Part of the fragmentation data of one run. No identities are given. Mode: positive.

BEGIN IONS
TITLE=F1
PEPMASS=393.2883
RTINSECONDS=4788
113.0801 7
151.1316 6
196.0861 7
205.1327 9
221.1238 7
223.2693 6
239.0232 11
243.2061 11
277.1462 8
280.2972 6
281.1586 18
305.3111 14
307.2236 8
311.1994 7
327.3484 7
333.1850 21
335.3050 8
347.0947 7
351.1143 14
357.3542 8
375.2816 100
376.0984 26
END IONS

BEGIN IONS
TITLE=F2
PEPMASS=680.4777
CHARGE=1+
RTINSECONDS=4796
237.2272 5
311.1957 4
408.4824 5
476.3100 6
499.1556 5
506.3687 6
567.4398 10
568.4176 4
586.3701 5
593.8162 5
595.2173 8
598.2108 6
606.4796 5
608.5128 10
619.6747 8
620.3743 16
622.4626 7
624.3660 59
662.4913 100
663.5200 36
664.3455 5
671.9468 8
END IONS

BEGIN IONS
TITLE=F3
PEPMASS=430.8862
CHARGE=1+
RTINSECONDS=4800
208.8815 11
210.9367 4
311.3804 4
318.8857 44
320.8561 100
343.1139 3
413.2803 3
END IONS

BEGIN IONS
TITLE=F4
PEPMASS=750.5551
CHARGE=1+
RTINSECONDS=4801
361.3091 17
364.2713 53
365.3105 31
366.1888 18
385.2986 8
390.3493 88
609.5537 100
610.2834 10
652.6001 19
653.5261 12
665.3192 6
687.7219 7
689.8932 8
690.6279 7
692.7855 10
705.8838 9
707.5587 22
714.7782 7
731.8080 14
732.6011 53
733.7168 15
741.8473 11
END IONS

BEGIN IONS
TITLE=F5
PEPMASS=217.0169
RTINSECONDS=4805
117.0037 3
123.0155 7
129.1219 11
133.0140 8
144.9942 9
147.0387 11
154.9605 68
157.1631 66
158.0354 16
161.1844 5
172.9703 42
175.1841 14
176.1171 5
189.2080 3
199.1430 100
END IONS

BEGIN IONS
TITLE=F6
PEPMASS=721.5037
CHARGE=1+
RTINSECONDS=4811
395.3156 16
397.3321 14
484.3638 14
531.3013 14
555.4840 15
578.6744 35
580.6078 34
591.4717 12
606.6394 38
623.5605 28
633.5245 20
636.1458 27
639.9333 21
661.5280 67
663.2363 30
675.9111 14
677.3470 34
679.2693 12
685.6012 17
703.1036 55
703.8219 100
704.7250 32
END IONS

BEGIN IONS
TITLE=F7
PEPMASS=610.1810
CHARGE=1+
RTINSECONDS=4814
149.0444 17
167.0541 2
221.0834 30
239.0937 13
266.9985 3
281.0499 13
283.2624 11
285.0085 31
299.0606 18
311.2932 2
344.9734 3
355.0685 100
400.9828 10
415.0346 9
418.9931 5
END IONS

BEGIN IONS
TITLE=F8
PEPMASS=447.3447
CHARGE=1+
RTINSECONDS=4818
99.1049 13
141.0245 82
149.0276 7
167.0476 2
289.0623 100
307.1290 35
429.3084 12
430.3386 3
END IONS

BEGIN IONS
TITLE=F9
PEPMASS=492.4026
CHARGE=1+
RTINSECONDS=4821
289.2086 2
404.1686 2
432.3193 3
434.4442 3
446.2349 2
447.3622 100
456.4163 3
457.3831 2
474.3326 18
475.2845 10
END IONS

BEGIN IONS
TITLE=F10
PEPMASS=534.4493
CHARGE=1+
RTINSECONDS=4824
263.0989 10
353.9824 11
369.9473 9
377.9581 9
399.2672 9
404.2359 12
446.5184 10
448.9985 26
453.1192 14
474.2520 33
475.3633 20
476.4587 19
478.5578 9
486.7915 10
492.0872 13
499.5704 9
502.3972 8
516.3724 100
517.3914 75
525.4720 27
526.4665 15
534.4452 96
END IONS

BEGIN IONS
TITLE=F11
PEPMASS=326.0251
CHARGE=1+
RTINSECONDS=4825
222.9928 3
223.9769 5
224.9779 39
233.0354 3
266.0046 43
266.9886 100
END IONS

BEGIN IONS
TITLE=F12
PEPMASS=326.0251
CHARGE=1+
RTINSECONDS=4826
128.0998 3
168.1197 3
185.0123 2
193.1666 2
196.0781 3
199.9888 3
216.0674 3
241.0952 4
243.2166 2
251.1777 3
252.1881 3
263.1055 4
265.9870 100
267.1266 50
268.0965 3
268.8957 2
281.8926 4
284.2624 5
289.3397 5
294.2059 3
308.2190 23
309.2937 16
END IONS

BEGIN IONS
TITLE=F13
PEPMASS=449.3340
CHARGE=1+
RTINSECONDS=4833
97.0127 48
99.9213 53
105.9251 56
106.8637 63
109.1004 100
135.0071 44
149.0222 60
150.0274 92
307.2767 49
332.2771 58
344.3600 60
439.7839 68
END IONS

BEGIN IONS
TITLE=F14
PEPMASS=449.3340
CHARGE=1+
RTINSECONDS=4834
99.0947 6
141.0630 17
142.1242 9
289.0486 6
290.1803 19
291.0715 22
309.2644 11
315.0991 6
319.1453 9
321.3625 6
361.2959 12
367.2062 9
389.1380 27
390.2133 8
391.1396 28
405.3481 7
407.3300 8
413.4307 8
431.3333 100
432.4165 19
433.1755 8
440.2289 8
END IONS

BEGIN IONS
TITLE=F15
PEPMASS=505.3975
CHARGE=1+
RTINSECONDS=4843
213.0234 8
279.1823 8
280.9874 13
347.3279 11
403.2737 7
415.4327 7
417.3135 10
420.9142 8
423.2588 11
429.2861 11
431.3258 18
439.6857 7
445.3471 30
447.3014 24
449.7064 16
460.3558 13
463.2256 18
469.4834 17
478.3521 11
487.4580 100
488.3612 42
497.0824 18
END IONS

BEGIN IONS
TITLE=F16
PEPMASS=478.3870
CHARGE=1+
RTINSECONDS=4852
236.0090 9
279.1926 12
292.1863 12
327.9339 14
334.1725 15
348.2959 13
357.2123 9
376.1851 10
390.3407 18
393.0810 37
411.2047 13
418.2805 22
419.1436 47
420.2308 20
421.2435 12
422.2239 17
433.2703 70
436.1401 20
460.4632 66
461.3307 60
469.4905 28
478.3823 100
END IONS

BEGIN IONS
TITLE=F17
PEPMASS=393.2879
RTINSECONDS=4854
149.0826 14
151.0300 19
153.1880 9
189.1861 9
193.1782 9
249.2709 14
275.1780 20
280.1378 15
281.1449 10
287.2835 10
305.2707 9
311.1393 15
317.2332 11
319.2114 14
331.0014 11
333.1691 51
335.2241 43
347.2394 11
357.2649 15
375.3336 100
376.2139 9
384.1410 9
END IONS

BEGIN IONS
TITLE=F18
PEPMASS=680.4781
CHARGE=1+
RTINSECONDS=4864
324.9690 4
359.4452 5
460.3446 5
467.4807 5
471.2829 4
515.1484 6
568.3469 5
595.1680 15
596.0431 4
606.3091 5
620.2518 15
622.1020 6
624.3774 55
627.2131 5
632.7236 5
635.9185 12
642.2153 6
644.5815 4
662.4399 100
663.4120 45
667.8696 4
676.0674 4
END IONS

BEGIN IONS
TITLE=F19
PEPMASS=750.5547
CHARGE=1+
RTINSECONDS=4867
361.3412 23
364.2505 56
365.2808 54
366.3635 18
387.3983 22
390.4034 100
587.5732 14
609.5933 91
652.6182 10
665.3774 22
673.2244 11
689.7056 11
690.4933 35
692.7400 19
693.6252 13
706.3809 24
707.5287 37
714.6484 15
723.1124 10
731.6389 17
732.6877 76
733.6670 32
END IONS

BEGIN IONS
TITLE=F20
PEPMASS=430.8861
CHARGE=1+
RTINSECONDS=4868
208.9025 15
210.8630 6
311.3343 4
318.8899 50
320.8855 100
343.0218 2
END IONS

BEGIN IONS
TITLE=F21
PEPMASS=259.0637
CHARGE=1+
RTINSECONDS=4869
90.1177 18
158.9709 11
163.1198 9
171.1581 20
173.2011 11
175.1244 21
182.9973 10
186.1374 15
189.0701 33
199.1548 20
201.1288 43
203.1406 15
204.9301 14
212.9667 30
214.0442 9
216.9706 27
222.2400 23
224.0410 17
227.1150 9
230.1668 16
241.1617 100
242.0963 9
END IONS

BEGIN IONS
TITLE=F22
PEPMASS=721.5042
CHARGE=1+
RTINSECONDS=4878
184.1050 8
383.2687 8
437.3305 7
483.4701 9
489.9339 9
578.4647 15
580.5458 24
589.4810 8
594.4727 9
606.6165 23
623.5388 13
633.5653 9
636.1370 27
645.1946 19
660.8455 9
661.5795 51
663.5519 20
664.9988 9
665.6301 8
675.7745 12
703.4514 100
704.5334 19
END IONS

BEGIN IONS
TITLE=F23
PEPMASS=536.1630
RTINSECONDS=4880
147.0649 3
149.0444 63
167.0549 14
221.0834 14
223.0622 9
225.0426 6
239.0945 6
281.0504 78
299.0608 100
326.9639 7
341.0160 11
344.9751 29
355.0655 2
358.8371 3
359.0275 11
415.0352 35
417.8552 7
END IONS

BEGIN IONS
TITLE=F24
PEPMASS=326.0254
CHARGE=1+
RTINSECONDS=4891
223.9775 4
224.9780 32
266.0047 42
266.9887 100
END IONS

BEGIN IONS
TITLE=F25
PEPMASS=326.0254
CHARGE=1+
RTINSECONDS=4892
134.9749 2
137.1104 2
176.9507 3
224.1637 2
226.1469 4
241.1401 2
242.1926 3
252.1105 2
262.2604 3
265.9581 100
267.0222 43
268.1145 4
269.2333 3
280.2885 7
281.2339 5
284.2158 14
289.1993 7
290.2229 4
291.3185 2
307.1656 18
308.1779 39
309.2376 20
END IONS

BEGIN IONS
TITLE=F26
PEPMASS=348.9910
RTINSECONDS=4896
91.0897 35
123.1163 44
149.0230 70
167.0001 38
184.9841 97
256.2271 39
261.1459 40
288.9835 100
END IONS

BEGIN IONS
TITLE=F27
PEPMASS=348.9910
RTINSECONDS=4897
164.1911 14
179.1200 21
181.2156 17
193.1590 23
193.9943 15
195.1010 40
243.2473 14
253.1467 12
257.9596 27
262.1630 14
264.1832 22
275.0386 13
277.8997 28
279.3194 16
289.1215 58
291.2215 46
303.2008 20
306.2401 13
306.9466 26
313.1024 36
314.1099 16
331.3354 100
END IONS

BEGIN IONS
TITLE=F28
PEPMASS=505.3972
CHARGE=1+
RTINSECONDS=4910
179.0320 9
283.2173 10
329.3726 7
345.0917 7
399.3004 6
405.4898 9
417.4114 9
421.1975 13
423.1076 9
427.2729 6
431.3263 13
444.3117 8
445.2766 33
447.3040 20
463.5517 11
469.5757 14
477.2898 8
478.4205 9
487.5535 100
488.5849 26
496.2032 6
497.1255 26
END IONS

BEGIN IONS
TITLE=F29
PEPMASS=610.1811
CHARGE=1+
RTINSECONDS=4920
149.0444 60
157.0034 3
167.0548 11
177.9747 4
221.0834 61
225.0404 10
239.0937 25
255.2312 6
266.9980 14
281.0497 39
283.2620 21
285.0085 100
299.0609 35
311.2925 7
339.0379 4
344.9769 11
355.0685 80
400.9831 25
401.3904 3
415.0332 5
418.9930 16
428.3408 4
END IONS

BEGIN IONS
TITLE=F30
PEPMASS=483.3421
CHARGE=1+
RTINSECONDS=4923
226.9025 3
239.1221 1
293.2121 1
297.0305 1
309.1334 2
329.2190 1
341.9553 2
343.2738 4
351.2959 2
353.2057 3
369.2303 2
401.1853 3
409.3244 3
423.1968 8
425.2022 6
437.0768 2
439.1302 3
447.2300 2
465.3798 10
466.4454 10
474.4251 4
483.3450 100
END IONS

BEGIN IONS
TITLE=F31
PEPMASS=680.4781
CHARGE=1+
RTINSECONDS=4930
361.1581 4
381.3184 5
449.2841 4
458.3305 5
482.7168 5
516.2601 5
534.2791 7
573.9571 5
587.6204 4
595.3112 27
603.5262 8
606.3861 11
608.3795 6
617.4491 8
620.5035 28
622.4409 6
623.7426 5
624.4360 43
636.0295 5
644.4899 5
662.4332 100
663.5265 47
END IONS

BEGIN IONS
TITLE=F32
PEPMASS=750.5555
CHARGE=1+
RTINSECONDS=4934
361.2850 14
364.3134 42
365.2390 22
387.2263 14
390.2969 100
609.4705 96
644.2131 11
652.6084 17
663.5907 9
665.0878 29
675.5792 11
690.5012 9
691.8718 15
692.5886 9
704.6565 15
705.4681 13
706.8062 14
707.4928 37
716.0066 13
731.4697 12
732.6232 62
733.7032 30
END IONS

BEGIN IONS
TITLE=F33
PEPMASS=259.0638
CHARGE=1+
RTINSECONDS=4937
97.0967 8
133.0727 25
147.0954 7
156.9760 29
171.0206 18
183.2376 8
185.1678 19
189.0184 60
196.0253 7
199.0977 87
201.1809 12
202.8778 14
211.1392 14
212.1458 14
213.2103 40
215.0835 30
216.0743 16
217.0421 50
231.0951 11
240.2751 31
241.1765 100
242.1129 21
END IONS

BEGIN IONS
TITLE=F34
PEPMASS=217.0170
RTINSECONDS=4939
109.1008 4
131.1582 4
155.1715 82
157.1607 22
158.0929 3
159.0209 4
163.1372 2
164.0967 10
171.1350 12
173.1190 63
173.8627 11
175.1052 9
185.1111 5
199.1949 100
200.2151 29
END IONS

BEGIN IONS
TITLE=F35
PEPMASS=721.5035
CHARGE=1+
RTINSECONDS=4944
184.0126 21
465.3975 18
574.4696 23
580.4055 88
591.4166 34
606.5560 39
617.2612 18
619.3712 29
623.4766 44
636.3414 19
639.1270 19
647.4513 33
661.5247 100
663.5376 32
676.5781 18
685.3667 18
689.5601 16
690.4052 25
691.4639 21
703.5488 95
704.7457 76
705.5250 18
END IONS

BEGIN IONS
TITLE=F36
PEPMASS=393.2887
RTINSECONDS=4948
123.0659 6
149.9281 11
175.0922 5
179.0332 7
207.1325 8
233.0446 9
239.2048 13
263.0706 7
281.1942 18
282.0439 7
286.9971 5
293.2800 11
305.2341 11
311.1373 19
331.3808 5
333.2061 48
335.3480 22
347.1353 12
349.1524 14
357.2609 12
375.2172 100
376.2032 22
END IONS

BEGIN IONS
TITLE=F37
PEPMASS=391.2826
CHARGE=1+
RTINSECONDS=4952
113.0644 26
148.9361 82
166.9149 15
260.9481 23
279.0622 100
373.2314 2
END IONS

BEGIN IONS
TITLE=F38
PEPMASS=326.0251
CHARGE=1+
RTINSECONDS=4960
222.9929 2
223.9772 5
224.9780 33
266.0046 43
266.9886 100
END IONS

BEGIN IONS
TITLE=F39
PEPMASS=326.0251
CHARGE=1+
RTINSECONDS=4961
123.1616 2
128.0668 2
179.0939 4
193.1800 7
207.2250 3
221.9056 5
223.9854 2
237.1036 2
238.1402 3
252.1217 6
266.0124 100
267.0123 45
270.1729 3
281.2141 5
289.1662 4
290.2675 5
291.2654 3
297.3110 5
298.2930 3
307.2220 4
308.2577 13
309.1951 7
END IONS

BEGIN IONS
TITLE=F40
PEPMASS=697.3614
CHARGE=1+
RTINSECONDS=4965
311.3185 32
312.2886 8
323.3040 18
340.0880 5
503.3157 4
552.5696 7
554.4696 4
576.9009 6
577.6290 11
599.5069 100
611.1910 4
612.3587 9
615.2694 5
623.5652 6
637.3552 18
639.0511 17
653.1527 7
654.4363 8
661.6105 9
665.5553 4
679.2507 20
680.3804 49
END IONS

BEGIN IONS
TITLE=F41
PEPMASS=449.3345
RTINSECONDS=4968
141.0885 7
142.1377 12
148.9566 3
221.1045 5
283.2805 4
290.2957 12
291.2249 7
309.1887 4
347.0000 5
361.2857 7
362.2792 4
364.7386 5
375.3112 3
389.2655 21
391.2185 7
403.3462 3
405.2770 4
413.2559 4
431.3208 46
432.3894 9
437.4132 4
449.3295 100
END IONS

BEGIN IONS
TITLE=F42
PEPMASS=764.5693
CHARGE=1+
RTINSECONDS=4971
183.9649 6
579.7009 3
623.5442 100
627.5660 3
665.5359 3
679.2710 5
704.2734 4
705.9165 4
706.9204 4
721.5612 2
746.7190 8
747.6722 7
END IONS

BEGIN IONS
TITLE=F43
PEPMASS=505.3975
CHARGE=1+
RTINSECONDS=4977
197.1962 6
237.2525 5
309.3521 5
345.1609 5
357.1412 5
363.2093 6
375.2459 8
417.2978 12
420.3362 18
423.2063 6
431.3397 14
445.1844 19
446.3310 12
447.3267 15
459.4274 9
461.5315 5
462.6757 6
469.3613 5
477.5831 6
487.3565 100
488.4415 32
496.9756 12
END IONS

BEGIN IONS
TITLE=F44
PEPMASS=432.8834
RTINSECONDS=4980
208.8369 10
210.9039 11
268.8229 2
318.8143 13
320.8643 100
322.8702 77
375.2297 2
391.1824 2
414.4309 2
415.3604 9
END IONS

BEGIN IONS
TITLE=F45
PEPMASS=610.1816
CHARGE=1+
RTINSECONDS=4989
149.0441 17
167.0544 3
221.0834 31
225.0410 3
239.0940 12
266.9973 3
281.0499 15
283.2618 11
285.0087 29
299.0607 19
344.9716 5
355.0687 100
400.9827 7
415.0356 10
418.9949 5
END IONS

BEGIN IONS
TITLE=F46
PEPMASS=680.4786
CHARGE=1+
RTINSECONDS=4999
325.3372 7
401.7780 7
521.2345 6
545.8892 7
550.1875 10
562.4039 7
568.4673 10
591.4760 12
592.6266 8
595.2776 18
604.7001 7
606.2429 9
617.6497 11
620.2612 43
624.4861 32
634.6392 8
636.2211 17
658.0506 6
659.0681 6
661.7289 11
662.4314 100
663.3773 52
END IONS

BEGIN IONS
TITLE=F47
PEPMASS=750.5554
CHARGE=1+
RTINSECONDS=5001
361.2716 22
364.2467 55
365.2930 29
385.3301 9
386.2476 19
390.2236 69
609.5908 100
651.6079 16
652.6187 40
657.1814 11
663.6560 14
665.0834 34
673.2017 10
674.6235 17
690.2231 15
691.0902 23
692.5160 17
705.4207 22
707.6002 55
729.2947 14
732.5203 54
733.5278 31
END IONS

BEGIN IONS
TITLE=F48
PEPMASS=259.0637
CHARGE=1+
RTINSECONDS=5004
99.0337 5
145.0648 9
157.1432 14
159.1869 10
169.1791 10
173.1156 10
174.2181 6
181.1363 5
184.2391 7
185.0491 15
189.1359 7
199.1414 33
201.1868 17
203.1638 12
204.1988 9
213.1357 28
216.0241 6
217.1466 17
223.2737 6
231.2733 34
240.2933 17
241.1265 100
END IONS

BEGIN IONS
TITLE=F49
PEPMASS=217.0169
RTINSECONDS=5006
124.8858 4
147.0954 22
155.0737 42
157.1127 62
161.1186 12
173.0847 27
175.9232 5
183.2280 5
188.9446 5
199.0656 100
200.0183 25
END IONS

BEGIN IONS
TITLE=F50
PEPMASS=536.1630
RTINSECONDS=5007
147.0655 3
149.0444 55
167.0551 13
221.0834 14
223.0627 13
239.0946 7
281.0502 87
297.0818 3
299.0608 100
326.9655 3
341.0162 12
344.9751 14
359.0269 14
415.0349 60
417.8528 3
476.8686 7
503.1052 8
END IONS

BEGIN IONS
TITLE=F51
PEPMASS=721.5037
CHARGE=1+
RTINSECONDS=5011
255.1686 14
378.4507 12
437.0978 15
465.3300 22
534.5790 13
591.1416 14
595.3829 12
605.4613 12
606.6605 23
615.3884 16
623.6195 20
633.5009 14
636.0235 20
636.7367 16
639.2716 15
660.5148 14
661.5446 43
663.5554 40
665.3867 15
675.4141 19
703.4816 100
704.6600 38
END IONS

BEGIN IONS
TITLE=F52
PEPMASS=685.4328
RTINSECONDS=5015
267.7150 1
341.1475 1
342.2022 1
355.0713 1
356.0326 2
429.1099 8
430.1285 13
468.3173 1
497.2936 1
520.9653 1
541.2831 1
599.9827 1
625.3796 3
627.2659 1
628.3469 1
649.4247 1
650.4102 1
655.3312 1
666.6804 1
667.6021 3
668.4394 2
685.4234 100
END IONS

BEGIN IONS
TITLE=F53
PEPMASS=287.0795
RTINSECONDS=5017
104.9523 9
137.1156 2
139.1083 2
157.1713 2
177.0375 100
205.0188 3
213.0675 3
217.0428 2
222.9557 2
225.1334 3
227.1238 5
241.1682 8
243.0742 2
258.2802 3
259.1801 4
268.0919 2
269.1946 18
270.2569 6
END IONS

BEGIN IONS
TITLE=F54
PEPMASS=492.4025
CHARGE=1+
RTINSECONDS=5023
270.2064 9
349.1568 2
407.1860 11
432.2260 10
433.1761 3
434.1569 5
435.4214 2
446.3113 5
447.2831 100
448.0231 4
450.2127 4
474.3347 30
475.3071 14
477.1001 2
483.2775 2
484.0140 2
END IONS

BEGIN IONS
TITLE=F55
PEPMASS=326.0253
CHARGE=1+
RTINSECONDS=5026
223.9774 4
224.9779 33
266.0047 40
266.9886 100
END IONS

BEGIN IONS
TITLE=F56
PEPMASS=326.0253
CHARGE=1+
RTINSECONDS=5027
121.0758 2
137.0870 8
138.0810 3
207.2453 4
209.0668 2
212.0319 3
219.1902 3
224.1983 4
230.2286 3
233.2371 10
238.0428 3
243.8521 6
255.2756 3
264.0919 3
265.9713 100
267.0245 38
280.1375 4
289.2027 5
290.2153 13
307.2458 21
308.1144 33
309.2294 8
END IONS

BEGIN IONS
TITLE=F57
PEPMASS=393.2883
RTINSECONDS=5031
112.9887 7
175.1721 11
179.0341 7
261.2230 8
263.1344 9
279.2216 9
280.0431 9
281.1211 8
286.9907 8
293.3425 7
305.1733 15
308.1573 8
311.1298 19
329.1422 7
330.2010 8
333.1644 55
335.1972 18
347.1924 21
349.8904 6
351.1671 15
375.2447 100
384.1283 9
END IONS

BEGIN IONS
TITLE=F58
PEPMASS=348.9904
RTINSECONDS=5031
109.1006 75
123.1162 57
149.0236 59
170.9552 40
184.9848 95
207.9651 40
233.0401 37
288.9821 100
298.9135 37
343.9708 37
348.9864 73
END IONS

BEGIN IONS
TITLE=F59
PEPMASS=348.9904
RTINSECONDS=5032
107.0479 14
179.0815 23
203.0733 18
229.1487 21
239.2520 15
243.1889 18
260.2182 18
261.0169 25
263.9641 34
266.9709 76
279.1646 20
289.0506 46
303.3420 14
305.0297 14
306.0559 27
307.8643 23
312.3517 47
313.2686 35
321.8603 34
330.2739 44
331.2439 100
339.9650 33
END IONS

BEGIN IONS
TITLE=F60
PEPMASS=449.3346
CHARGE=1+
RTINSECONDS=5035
141.1282 10
142.0542 16
289.1840 9
290.2780 16
291.2509 15
307.2764 9
323.3738 8
331.3064 7
333.1742 8
337.3379 13
345.3166 8
361.1717 8
364.3336 7
375.3761 8
377.8961 6
389.2758 33
390.2825 18
391.3441 16
403.4933 23
413.0031 7
431.3487 100
432.1524 37
END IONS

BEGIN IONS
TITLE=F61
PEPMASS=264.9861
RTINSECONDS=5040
123.0593 5
137.0579 5
151.1069 7
157.1658 2
175.1548 3
183.1996 3
190.1966 2
191.2189 6
206.1109 2
207.1784 4
209.1573 4
246.2264 10
247.1494 100
248.0733 3
END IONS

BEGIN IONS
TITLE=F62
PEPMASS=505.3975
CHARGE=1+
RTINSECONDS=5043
263.1783 7
319.2954 9
341.0681 9
377.1019 8
391.4009 11
405.3492 13
417.1814 15
420.0446 7
422.9827 10
431.3291 20
435.4722 7
443.4297 10
444.6572 8
445.4058 41
447.2166 16
448.0436 6
460.9130 18
469.4564 9
478.2719 8
487.4693 100
488.3092 32
496.8759 7
END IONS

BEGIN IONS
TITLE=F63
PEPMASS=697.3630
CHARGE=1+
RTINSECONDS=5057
305.2201 4
311.3546 15
312.3327 5
323.3158 23
340.2418 5
441.5361 4
565.5474 4
573.3494 5
577.6432 22
581.5026 4
591.0486 4
598.5927 6
599.4980 100
600.6638 5
609.5253 5
612.3115 4
623.4171 10
637.3016 14
639.0933 7
678.7787 14
679.6856 23
680.3893 32
END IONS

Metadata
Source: Mus musculus
MS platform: LTQ Orbitrap Velos
Preparation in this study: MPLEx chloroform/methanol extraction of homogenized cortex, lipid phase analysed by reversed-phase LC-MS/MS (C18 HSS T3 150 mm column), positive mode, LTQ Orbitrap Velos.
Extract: MPLEx chloroform/methanol, lipid phase
Strain: C57BL/6J
Method: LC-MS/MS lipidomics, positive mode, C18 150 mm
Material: brain cortex
Time: 4 days
Treatment: wild-type West Nile virus
Data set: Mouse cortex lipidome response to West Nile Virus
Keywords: omics, lipidomics, WNV
